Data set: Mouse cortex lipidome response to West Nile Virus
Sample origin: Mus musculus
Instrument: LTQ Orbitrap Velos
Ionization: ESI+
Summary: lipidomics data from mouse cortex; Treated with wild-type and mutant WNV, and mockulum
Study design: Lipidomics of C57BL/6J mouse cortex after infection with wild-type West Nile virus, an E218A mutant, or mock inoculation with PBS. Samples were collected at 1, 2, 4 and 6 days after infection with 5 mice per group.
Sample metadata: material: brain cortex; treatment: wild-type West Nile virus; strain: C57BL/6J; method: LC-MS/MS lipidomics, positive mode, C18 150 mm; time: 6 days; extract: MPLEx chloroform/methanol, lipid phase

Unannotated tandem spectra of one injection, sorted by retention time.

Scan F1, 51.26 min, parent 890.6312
```text
242.122;8.8
623.770;12.8
672.394;9.0
705.520;33.9
707.453;100.0
803.391;9.9
831.459;52.1
832.663;25.9
854.833;8.9
872.674;32.4
```

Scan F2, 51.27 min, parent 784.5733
```text
184.010;100.0
184.994;25.1
186.134;11.8
545.420;2.2
599.517;2.1
628.629;3.9
643.637;10.3
644.620;2.2
686.657;3.0
766.584;5.9
```

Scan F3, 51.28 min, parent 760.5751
```text
184.000;38.2
185.075;9.8
185.991;3.3
448.534;1.6
577.699;1.1
621.532;1.2
650.621;1.1
673.695;3.4
686.710;1.8
760.582;100.0
```

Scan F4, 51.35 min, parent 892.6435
```text
362.270;17.5
508.465;18.2
624.507;17.0
627.737;100.0
655.472;59.4
671.020;21.6
720.771;29.6
833.218;23.1
874.792;35.6
875.771;27.5
```

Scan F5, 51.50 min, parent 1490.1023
```text
704.496;7.4
707.918;6.6
732.672;66.7
758.632;100.0
760.585;6.2
782.893;6.4
915.864;8.2
941.618;13.6
1431.252;12.3
1471.884;6.9
```

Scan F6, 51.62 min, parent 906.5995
```text
104.107;49.6
170.050;5.6
184.073;16.0
225.856;5.3
228.099;7.3
308.065;100.0
329.154;5.4
348.749;5.5
868.117;5.5
883.837;5.4
```

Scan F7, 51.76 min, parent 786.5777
```text
124.999;3.2
184.073;100.0
185.076;39.3
186.077;42.0
187.080;9.2
```

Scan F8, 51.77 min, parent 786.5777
```text
183.988;100.0
184.990;46.8
186.043;56.3
187.035;10.4
188.104;4.9
645.497;3.7
743.495;3.3
```

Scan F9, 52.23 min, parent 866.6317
```text
184.022;56.7
663.597;16.0
683.659;100.0
699.671;16.5
725.782;22.6
765.585;14.7
788.710;19.6
807.502;86.3
808.691;36.9
834.538;12.6
```

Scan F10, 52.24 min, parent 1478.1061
```text
502.475;5.2
720.738;62.3
729.633;2.0
756.867;4.3
758.689;100.0
772.595;29.1
903.755;13.2
941.130;7.6
996.831;10.2
```

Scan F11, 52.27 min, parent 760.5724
```text
183.998;100.0
184.992;27.8
185.968;10.8
```

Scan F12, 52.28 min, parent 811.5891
```text
124.999;3.5
184.073;100.0
185.076;29.9
186.077;21.0
187.080;2.3
```

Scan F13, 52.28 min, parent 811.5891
```text
184.016;100.0
185.008;42.0
186.018;29.6
187.022;3.3
713.576;8.4
```

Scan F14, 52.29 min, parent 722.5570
```text
183.960;100.0
184.993;29.6
186.059;9.0
```

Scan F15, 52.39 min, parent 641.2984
```text
255.269;6.8
256.140;2.1
267.216;54.6
283.233;52.7
284.307;4.3
311.312;14.7
312.287;3.4
340.070;26.8
355.298;7.7
624.110;100.0
```

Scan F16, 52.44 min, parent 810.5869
```text
184.016;100.0
185.002;27.6
186.026;10.3
```

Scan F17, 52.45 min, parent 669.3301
```text
349.225;18.7
396.322;21.8
466.427;33.9
534.496;20.0
545.837;30.2
571.515;100.0
588.188;38.2
605.500;58.5
651.684;87.1
652.509;55.8
```

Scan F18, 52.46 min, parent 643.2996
```text
195.060;5.6
267.287;35.4
284.240;8.0
340.076;7.6
341.075;6.3
342.141;27.8
355.277;5.9
371.460;3.8
492.210;5.4
626.121;100.0
```

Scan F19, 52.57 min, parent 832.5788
```text
183.989;99.5
475.563;10.1
522.440;6.4
549.188;7.5
579.326;10.7
649.488;40.8
745.212;5.9
772.714;9.0
773.653;100.0
814.800;7.9
```

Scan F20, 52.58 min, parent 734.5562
```text
184.042;100.0
185.070;21.4
186.009;4.0
396.282;3.2
497.487;5.8
571.040;3.4
636.525;3.0
716.659;8.5
```

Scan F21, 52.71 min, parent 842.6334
```text
184.145;18.5
208.101;6.3
657.719;11.9
659.710;5.7
699.520;5.6
700.692;11.6
701.670;100.0
783.561;42.8
784.525;20.9
824.083;8.2
```

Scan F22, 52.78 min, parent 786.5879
```text
183.984;100.0
185.069;34.9
186.053;13.8
645.626;12.7
743.594;10.5
```

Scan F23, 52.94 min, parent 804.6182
```text
412.091;9.9
416.231;21.7
524.362;9.3
619.531;24.2
621.550;18.3
663.838;10.3
681.568;12.7
745.527;100.0
761.637;27.0
786.352;20.6
```

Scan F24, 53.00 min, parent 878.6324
```text
311.249;7.8
608.445;6.6
651.526;45.5
652.789;7.9
791.552;7.0
820.980;7.0
821.634;6.4
822.590;100.0
833.430;9.1
860.911;12.1
```

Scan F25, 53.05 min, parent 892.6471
```text
564.295;12.6
607.894;8.6
626.219;7.6
707.485;16.9
709.471;100.0
710.217;6.5
779.389;7.8
833.536;36.2
836.323;6.6
873.821;7.0
```

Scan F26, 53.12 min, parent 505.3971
```text
198.154;13.1
364.382;31.0
379.165;9.5
487.571;100.0
498.299;18.4
```

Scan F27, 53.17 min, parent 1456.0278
```text
313.240;7.5
575.581;67.9
576.388;3.4
599.502;87.1
716.635;60.4
739.804;7.9
740.547;100.0
1314.936;2.4
1437.968;2.0
```

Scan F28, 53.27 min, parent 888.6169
```text
282.969;18.2
546.559;4.0
606.631;6.4
627.651;5.1
628.522;7.6
651.680;4.9
703.551;16.0
806.575;100.0
843.559;4.6
870.693;8.6
```

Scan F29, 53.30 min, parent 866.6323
```text
233.999;21.7
478.511;25.2
481.471;44.6
560.543;28.7
683.501;37.6
725.732;55.4
760.623;36.9
806.629;66.9
807.571;34.8
848.398;100.0
```

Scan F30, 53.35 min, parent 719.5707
```text
184.026;81.6
185.009;9.6
297.209;4.7
398.190;3.3
433.449;3.3
621.594;46.2
674.180;6.0
675.648;2.9
714.580;4.4
719.577;100.0
```

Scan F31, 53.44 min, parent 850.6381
```text
184.014;11.0
243.140;9.4
500.815;16.2
526.411;19.5
564.444;10.8
568.254;16.7
629.682;10.2
651.667;32.2
665.633;100.0
774.860;12.0
```

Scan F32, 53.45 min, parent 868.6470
```text
106.850;6.1
146.981;12.0
184.073;100.0
235.083;7.9
262.086;9.9
302.321;5.9
685.514;31.7
707.473;6.2
727.544;6.2
```

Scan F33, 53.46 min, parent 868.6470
```text
184.126;21.2
603.528;14.9
685.676;16.9
686.682;24.8
727.476;100.0
770.726;38.8
809.577;88.5
810.698;33.3
850.774;54.4
852.026;26.0
```

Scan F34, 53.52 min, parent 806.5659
```text
184.065;100.0
478.411;4.3
524.214;4.3
623.631;17.5
626.693;52.8
644.624;28.6
747.614;96.7
748.486;3.3
763.543;6.7
788.685;5.8
```

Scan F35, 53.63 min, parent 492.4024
```text
105.128;35.7
185.149;30.3
402.378;78.5
421.372;77.4
460.363;100.0
464.785;84.3
```

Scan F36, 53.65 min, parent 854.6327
```text
184.117;18.4
389.783;37.0
470.429;41.2
604.838;5.9
627.485;32.5
686.559;10.8
698.532;13.7
730.597;25.6
836.742;100.0
```

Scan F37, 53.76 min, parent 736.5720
```text
184.012;100.0
185.060;16.3
186.073;3.0
451.429;2.0
```

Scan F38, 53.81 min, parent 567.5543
```text
223.260;10.1
229.239;7.1
265.246;17.0
298.320;5.5
339.365;11.0
469.466;14.5
495.499;45.3
523.354;14.3
549.503;100.0
550.310;22.2
```

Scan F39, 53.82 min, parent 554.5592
```text
336.219;17.6
339.004;37.4
473.253;31.4
479.117;51.5
484.281;41.0
497.330;27.7
499.270;46.6
502.516;38.1
512.256;33.1
536.594;100.0
```

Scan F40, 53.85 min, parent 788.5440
```text
311.263;6.9
604.563;8.2
646.846;8.0
647.567;100.0
651.604;14.9
665.679;13.1
690.537;28.2
729.574;64.6
745.613;86.6
770.750;5.9
```

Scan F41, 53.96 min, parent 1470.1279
```text
734.720;87.2
735.599;100.0
736.552;24.1
748.659;12.9
749.643;16.7
750.638;3.9
917.709;4.8
918.710;7.3
1410.177;4.4
1411.224;2.1
```

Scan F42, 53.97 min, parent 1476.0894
```text
681.596;4.0
734.624;100.0
737.600;6.6
738.637;6.3
741.638;3.3
742.615;57.5
748.706;10.3
756.703;10.3
808.811;3.2
920.946;4.3
```

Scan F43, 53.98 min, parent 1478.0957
```text
734.674;100.0
735.657;37.4
736.598;9.3
742.778;40.2
743.630;53.4
744.654;70.9
748.541;21.6
757.686;6.9
758.687;10.9
917.780;9.5
```

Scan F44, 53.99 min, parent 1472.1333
```text
125.000;4.2
184.073;100.0
185.076;21.2
186.077;11.0
736.574;2.0
```

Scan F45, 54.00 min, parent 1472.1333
```text
734.661;10.3
735.818;59.3
736.813;100.0
737.792;22.0
749.715;22.0
751.845;12.2
752.772;27.0
918.483;11.2
919.212;24.6
922.046;12.5
```

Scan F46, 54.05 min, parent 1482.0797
```text
184.073;100.0
185.076;10.5
198.087;7.9
276.227;7.6
579.535;7.3
923.412;7.1
1157.024;10.1
1157.190;7.4
1245.772;9.3
1297.823;22.4
```

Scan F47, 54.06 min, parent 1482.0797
```text
734.711;100.0
735.774;68.2
736.721;34.0
745.793;30.2
746.763;42.2
747.625;86.4
748.641;92.4
761.690;39.9
1114.126;71.5
1115.053;25.1
```

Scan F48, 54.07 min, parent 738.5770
```text
124.999;2.8
184.073;100.0
185.077;41.3
186.077;42.0
187.081;9.7
```

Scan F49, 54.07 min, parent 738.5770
```text
184.093;100.0
185.037;60.1
186.054;63.9
187.115;10.8
188.087;2.5
558.791;2.3
```

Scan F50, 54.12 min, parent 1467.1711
```text
714.830;11.5
731.753;40.8
732.709;33.1
734.515;45.8
735.605;32.7
746.751;7.9
748.907;12.7
917.728;43.9
918.793;100.0
919.813;10.4
```

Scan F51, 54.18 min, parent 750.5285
```text
266.315;2.3
267.323;2.9
364.273;83.6
365.254;100.0
366.252;36.9
385.292;19.8
386.260;39.0
387.282;19.3
731.598;12.1
732.539;23.7
```

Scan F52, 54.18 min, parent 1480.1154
```text
734.622;63.3
735.553;38.5
736.646;30.4
744.709;61.7
745.768;100.0
746.887;17.1
748.711;36.2
758.931;17.5
759.817;14.5
1112.702;56.8
```

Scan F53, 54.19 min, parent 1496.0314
```text
98.984;3.1
125.000;10.7
184.073;100.0
185.076;11.9
365.006;2.0
1150.583;2.1
1167.306;2.2
1297.997;5.5
1457.943;2.0
```

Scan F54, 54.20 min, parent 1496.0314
```text
364.321;27.5
734.568;21.7
735.629;41.0
736.722;22.2
748.514;100.0
749.553;94.3
760.667;20.5
761.606;48.3
762.637;35.7
971.875;20.2
```

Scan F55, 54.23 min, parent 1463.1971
```text
714.712;3.0
731.659;100.0
732.732;37.5
816.642;3.0
913.941;2.8
914.739;70.9
915.726;27.1
```

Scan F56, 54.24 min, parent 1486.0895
```text
695.510;51.4
735.598;21.7
736.685;100.0
749.744;23.8
750.537;24.8
752.929;44.0
753.704;66.6
754.777;77.6
755.755;32.5
1119.418;58.4
```

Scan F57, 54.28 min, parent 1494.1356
```text
732.651;10.3
734.590;84.2
748.748;8.6
760.597;100.0
761.596;13.4
762.589;10.5
774.609;16.9
943.604;14.5
944.691;22.2
945.732;19.3
```

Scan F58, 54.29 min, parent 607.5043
```text
161.154;15.0
169.095;10.6
223.279;27.7
225.172;14.9
251.195;20.8
265.227;16.2
279.179;100.0
```

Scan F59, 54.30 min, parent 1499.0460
```text
735.593;62.1
736.605;86.4
737.633;61.4
749.569;35.8
750.653;42.6
761.614;56.2
762.624;100.0
763.602;70.1
768.617;83.3
951.597;58.4
```

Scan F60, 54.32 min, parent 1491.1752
```text
731.667;54.6
745.717;3.4
756.581;3.4
760.635;73.5
774.642;7.5
943.688;100.0
944.726;2.2
```

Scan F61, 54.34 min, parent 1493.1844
```text
731.648;43.3
732.624;43.7
733.649;8.9
760.621;52.1
761.624;61.0
762.714;15.1
775.594;9.4
943.682;70.6
944.686;100.0
945.661;26.5
```

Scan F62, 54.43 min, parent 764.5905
```text
125.000;2.8
184.073;100.0
185.077;41.8
186.077;44.8
187.081;9.9
```

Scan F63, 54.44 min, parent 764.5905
```text
183.950;100.0
185.047;61.7
186.053;51.4
187.025;14.9
188.112;5.6
504.504;5.9
623.545;44.4
666.458;2.9
721.598;3.1
746.598;2.6
```

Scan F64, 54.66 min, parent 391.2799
```text
95.085;2.3
292.299;18.2
293.302;100.0
391.279;41.9
```

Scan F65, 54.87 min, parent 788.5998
```text
183.965;100.0
184.958;37.7
186.037;11.3
506.514;2.1
524.394;2.9
603.647;5.4
651.589;3.6
690.459;3.4
```

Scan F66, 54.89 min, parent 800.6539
```text
184.073;100.0
185.076;19.2
186.077;7.0
198.088;30.7
741.476;2.4
```

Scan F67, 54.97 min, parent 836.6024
```text
183.991;100.0
184.958;16.9
186.010;4.9
651.571;26.4
```

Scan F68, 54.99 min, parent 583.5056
```text
163.110;65.7
271.317;91.4
285.198;100.0
338.277;85.0
341.342;59.2
347.272;59.6
410.391;50.6
503.655;98.8
527.554;55.5
555.580;53.2
```

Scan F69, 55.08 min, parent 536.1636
```text
149.045;59.5
167.055;15.6
221.084;13.2
223.063;11.4
281.051;75.1
299.061;100.0
341.018;10.1
344.976;28.1
359.028;17.1
415.036;41.8
```

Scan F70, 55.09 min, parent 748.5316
```text
184.124;78.4
198.035;11.9
229.292;5.4
364.296;16.2
385.318;6.3
603.766;7.1
607.715;11.9
625.623;100.0
704.602;22.2
705.680;15.0
```

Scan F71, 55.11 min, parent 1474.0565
```text
361.394;10.0
364.269;10.4
583.656;18.4
609.693;7.0
706.479;5.4
724.603;65.1
749.699;15.8
750.697;100.0
782.618;6.7
972.821;22.4
```

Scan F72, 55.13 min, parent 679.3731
```text
194.138;35.7
274.025;23.4
368.405;22.3
369.384;51.4
395.308;100.0
607.508;9.2
661.759;55.9
```

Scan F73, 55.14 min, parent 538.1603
```text
149.044;90.1
151.041;22.2
281.050;66.6
282.051;30.5
283.047;69.2
299.061;89.9
300.062;36.3
301.058;100.0
346.973;28.4
417.033;74.9
```

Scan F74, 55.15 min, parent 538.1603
```text
281.011;8.1
282.030;4.0
283.027;11.0
505.073;36.1
521.087;100.0
521.718;3.7
```

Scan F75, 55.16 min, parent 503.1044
```text
149.044;100.0
167.055;24.4
221.083;19.5
239.094;9.8
281.050;55.2
299.061;73.7
341.017;11.6
344.975;42.7
359.027;18.4
415.035;35.3
```

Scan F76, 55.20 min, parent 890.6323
```text
292.141;40.6
311.195;17.4
603.718;27.9
605.444;33.1
705.718;35.4
749.619;39.0
753.901;17.9
808.751;100.0
847.768;91.2
859.818;40.2
```

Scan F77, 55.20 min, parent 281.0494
```text
151.099;6.7
156.127;6.0
161.115;5.3
165.172;3.8
199.173;4.8
238.187;3.2
245.292;38.7
263.183;100.0
263.783;11.3
266.919;5.0
```

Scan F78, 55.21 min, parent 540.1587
```text
149.044;82.0
151.041;61.2
283.047;71.5
285.044;28.0
300.061;28.6
301.058;100.0
302.058;38.3
303.055;42.7
346.973;29.9
348.970;29.9
```

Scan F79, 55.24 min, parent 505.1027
```text
149.044;100.0
151.041;25.6
167.055;24.5
281.050;27.9
283.047;35.5
299.061;32.2
301.058;39.9
344.975;14.7
346.973;32.9
417.032;35.4
```

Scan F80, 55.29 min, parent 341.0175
```text
91.057;2.3
324.986;55.9
341.017;100.0
```

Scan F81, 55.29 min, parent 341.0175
```text
102.089;3.8
295.344;11.5
304.372;13.2
324.997;100.0
326.076;8.5
```

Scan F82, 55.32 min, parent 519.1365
```text
149.044;71.7
167.054;15.1
221.084;11.2
223.063;9.1
281.050;68.3
299.061;100.0
341.018;8.0
344.975;32.7
359.027;10.0
415.036;15.7
```

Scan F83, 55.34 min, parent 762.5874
```text
184.080;100.0
185.120;28.8
264.148;7.1
361.255;5.3
378.249;11.7
612.455;6.5
703.594;15.6
735.474;10.9
745.792;7.9
```

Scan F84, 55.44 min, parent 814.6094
```text
125.000;3.5
184.073;100.0
185.077;37.1
186.077;36.7
187.081;7.1
```

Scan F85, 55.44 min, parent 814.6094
```text
184.110;100.0
185.035;55.1
185.925;47.9
187.003;14.2
526.437;11.5
673.668;6.3
716.838;7.2
756.598;5.0
757.967;2.8
771.607;9.2
```

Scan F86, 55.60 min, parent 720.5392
```text
266.162;36.2
298.004;68.4
380.326;47.6
479.442;58.9
551.355;100.0
579.576;39.6
594.426;62.5
```

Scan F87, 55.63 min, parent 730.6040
```text
184.073;100.0
185.076;9.1
264.268;51.4
265.271;52.6
266.285;46.5
340.292;9.0
342.304;5.6
550.545;21.6
589.518;27.7
712.591;10.9
```

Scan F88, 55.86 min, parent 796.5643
```text
184.123;47.9
616.693;16.3
627.658;6.6
629.349;5.9
634.720;7.5
652.933;7.8
653.708;33.6
654.673;23.8
655.618;100.0
656.291;8.2
```

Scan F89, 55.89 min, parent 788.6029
```text
183.952;100.0
185.070;17.6
186.010;8.4
367.322;12.6
448.747;11.7
520.533;5.3
651.870;6.2
665.530;4.0
690.968;8.0
```

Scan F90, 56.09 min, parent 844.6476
```text
534.109;74.3
580.346;34.3
649.601;76.8
703.751;100.0
735.611;47.1
826.608;24.4
```

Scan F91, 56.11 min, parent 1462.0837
```text
478.541;2.4
577.671;84.2
603.602;100.0
717.335;2.1
718.525;63.6
732.757;3.6
744.680;78.8
745.748;2.5
839.720;2.2
1443.906;4.1
```

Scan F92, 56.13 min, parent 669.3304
```text
277.224;9.4
295.246;84.1
340.046;27.4
650.793;6.7
652.260;100.0
```

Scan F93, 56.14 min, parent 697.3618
```text
283.278;9.7
323.364;9.8
340.160;12.8
457.365;7.9
524.609;8.7
573.467;14.5
599.570;100.0
614.165;13.5
637.836;7.0
680.665;22.5
```

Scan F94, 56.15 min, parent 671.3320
```text
284.262;5.6
295.291;84.2
296.311;39.8
297.321;58.5
340.007;20.7
341.073;24.6
342.043;19.6
385.218;6.1
653.732;68.7
654.419;100.0
```

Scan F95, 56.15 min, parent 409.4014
```text
317.361;3.2
337.360;6.3
355.369;100.0
```

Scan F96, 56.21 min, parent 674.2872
```text
94.934;3.6
147.892;3.5
203.168;4.0
368.385;3.6
398.126;4.1
441.199;3.7
492.235;3.9
525.649;3.9
651.503;6.9
674.287;100.0
```

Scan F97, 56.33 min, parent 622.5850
```text
137.022;8.8
245.937;16.0
247.025;10.2
321.085;26.2
433.261;27.8
510.525;29.6
566.473;100.0
604.585;99.1
```

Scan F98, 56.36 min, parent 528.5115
```text
262.271;100.0
386.284;8.2
456.435;5.4
```

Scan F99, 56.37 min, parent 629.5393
```text
203.144;2.8
204.129;3.1
269.232;4.5
270.223;5.9
271.272;2.7
341.316;51.5
342.283;100.0
343.276;52.3
```

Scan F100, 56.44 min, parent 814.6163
```text
184.010;100.0
185.156;20.9
186.055;16.0
673.658;6.5
771.697;11.1
```
